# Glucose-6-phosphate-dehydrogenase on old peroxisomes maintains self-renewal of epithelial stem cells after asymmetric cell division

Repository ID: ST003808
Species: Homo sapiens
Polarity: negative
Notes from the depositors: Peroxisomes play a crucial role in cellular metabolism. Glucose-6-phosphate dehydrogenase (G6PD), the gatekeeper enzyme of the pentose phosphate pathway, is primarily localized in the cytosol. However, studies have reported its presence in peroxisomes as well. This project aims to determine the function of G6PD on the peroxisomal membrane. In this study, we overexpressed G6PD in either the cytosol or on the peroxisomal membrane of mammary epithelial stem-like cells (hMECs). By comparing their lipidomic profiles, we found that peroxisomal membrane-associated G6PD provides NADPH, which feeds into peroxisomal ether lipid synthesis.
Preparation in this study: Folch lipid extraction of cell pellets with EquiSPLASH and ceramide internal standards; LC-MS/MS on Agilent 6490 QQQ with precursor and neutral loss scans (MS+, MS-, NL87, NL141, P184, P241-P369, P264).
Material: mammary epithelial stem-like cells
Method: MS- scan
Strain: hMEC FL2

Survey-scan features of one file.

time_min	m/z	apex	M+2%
0.70	455.000	1.3e4	-
2.76	641.300	1.6e3	-
2.90	573.300	2.4e4	-
2.90	572.300	1.9e3	-
2.94	485.300	2.8e4	5
2.99	484.300	1.8e3	-
2.99	553.200	1.5e3	-
3.08	971.700	7.1e2	-
3.37	553.300	6.2e2	-
3.79	641.300	4.5e2	-
3.92	574.300	7.9e2	-
4.49	485.200	6.4e2	-
4.91	408.300	3.7e3	-
8.13	401.900	5.0e2	-
15.23	859.700	2.0e3	-
15.75	833.700	6.9e2	-
17.15	860.700	1.9e3	-
17.29	859.700	2.6e3	-
18.55	401.900	4.2e2	-
19.44	452.900	5.0e2	-
20.33	442.800	5.4e2	-
21.36	400.900	3.6e2	-
21.68	520.800	2.1e3	-
22.20	400.800	3.8e2	-
22.71	442.900	5.3e2	-
22.95	451.000	4.7e2	-
22.99	442.800	9.5e2	-
23.41	401.900	5.3e2	-
23.60	588.800	4.0e2	-
24.49	520.800	1.0e3	-
24.67	452.900	7.4e2	-
24.81	442.900	7.9e2	-
25.05	401.900	7.8e2	-
25.09	656.900	5.4e2	-
25.84	401.900	5.9e2	-
25.84	442.900	5.2e2	-
26.08	520.900	9.7e2	-
26.50	452.900	1.7e3	-
26.64	401.900	5.8e2	-
26.68	547.800	5.3e2	-
28.69	586.900	3.8e2	-
31.31	437.000	3.2e2	-
